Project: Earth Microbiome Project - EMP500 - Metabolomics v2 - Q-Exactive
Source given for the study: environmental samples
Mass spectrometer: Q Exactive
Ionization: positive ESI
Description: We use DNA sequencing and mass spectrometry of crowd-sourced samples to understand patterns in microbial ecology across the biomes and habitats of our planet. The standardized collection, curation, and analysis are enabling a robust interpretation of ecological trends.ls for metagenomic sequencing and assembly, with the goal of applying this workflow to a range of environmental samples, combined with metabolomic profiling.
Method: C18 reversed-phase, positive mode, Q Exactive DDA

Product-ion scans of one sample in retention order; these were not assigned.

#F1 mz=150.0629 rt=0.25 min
strong (>30%): 100.0243 106.0368 128.0191 150.0631
medium (5-30%): 82.0139 86.9927 105.0032 105.0335 110.0086 118.0348 123.0139 146.0296
weak (<5%): 56.9652 68.9825 84.9599 105.9629 116.9660 132.1017

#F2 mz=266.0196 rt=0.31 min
strong (>30%): 243.0036 261.0142
medium (5-30%): 122.0712 123.0748 169.0354 224.9932 266.0182
weak (<5%): 56.9651 84.9597 104.1066 144.0477 206.9821 218.0081

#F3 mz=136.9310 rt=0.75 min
strong (>30%): 55.0184 56.9652 67.0545 79.0543 81.0337 81.0700 91.0544 93.0698 95.0490 95.0856 109.0649 109.1011 119.0489 122.0361 127.0394 136.9314
medium (5-30%): 118.8587

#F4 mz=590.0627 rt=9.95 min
strong (>30%): 590.0632
medium (5-30%): 57.0339 59.0496 88.0187 137.0513 230.0143 281.2413 462.2186 471.1737 478.9985 575.1594

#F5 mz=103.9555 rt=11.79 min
strong (>30%): 62.9294
weak (<5%): 60.0812

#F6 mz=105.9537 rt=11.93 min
strong (>30%): 64.9276 97.0076
medium (5-30%): 60.9868 78.9972 99.0032

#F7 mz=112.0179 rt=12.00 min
strong (>30%): 70.9421 88.9524 89.0020
medium (5-30%): 71.9405 88.0043 98.0072 106.9629
weak (<5%): 97.0096

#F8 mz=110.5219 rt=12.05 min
strong (>30%): 87.0041
medium (5-30%): 72.9374 77.9989 88.0042 90.9477 96.0093
weak (<5%): 97.0095 108.9583

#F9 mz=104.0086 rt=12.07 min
strong (>30%): 62.9295 97.0077
medium (5-30%): 60.9869 78.9973 99.0033

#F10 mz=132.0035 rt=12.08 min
strong (>30%): 72.9374 90.9477 113.9637 122.0192
medium (5-30%): 62.9295 88.0043 89.0020 90.9033 97.0095 98.0073 99.0033 108.9583 121.9661
weak (<5%): 73.0287 108.9138 115.9640

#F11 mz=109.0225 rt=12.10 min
strong (>30%): 67.9352 87.0041
medium (5-30%): 72.9374 86.0065
weak (<5%): 68.9354 68.9430 77.0013 77.9989 85.9455 90.9477 95.0117 96.0093 103.9560

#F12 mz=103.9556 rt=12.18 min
strong (>30%): 97.0077
medium (5-30%): 60.9869 62.9295 78.9973 99.0033
weak (<5%): 58.0657

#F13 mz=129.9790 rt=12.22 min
strong (>30%): 87.0042
medium (5-30%): 70.9421 77.9989 88.9526 96.0093 97.0077 106.9631 111.9684 113.9638 120.0235 125.9610 129.9790
weak (<5%): 71.9297 72.9375 78.9972 86.0065 89.9400 107.9506 118.9675 124.9735

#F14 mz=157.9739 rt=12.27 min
strong (>30%): 97.0077 106.9921 125.0025
medium (5-30%): 78.9974 111.9685 128.9501 134.9722
weak (<5%): 54.9630 55.9350 112.1128 115.9642 116.9619 129.9783 135.9451 147.9902

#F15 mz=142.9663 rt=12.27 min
strong (>30%): 120.0235 142.9670
medium (5-30%): 72.9374 78.9972 83.9300 84.9598 88.0234 90.9477 97.0077 102.0129 113.9638 114.9669 118.9674 119.9509 132.9758
weak (<5%): 60.9580 71.0494 79.0180 85.9457 91.9482 101.9402 102.9702 115.9639 119.9611 119.9691 120.9650 131.9736
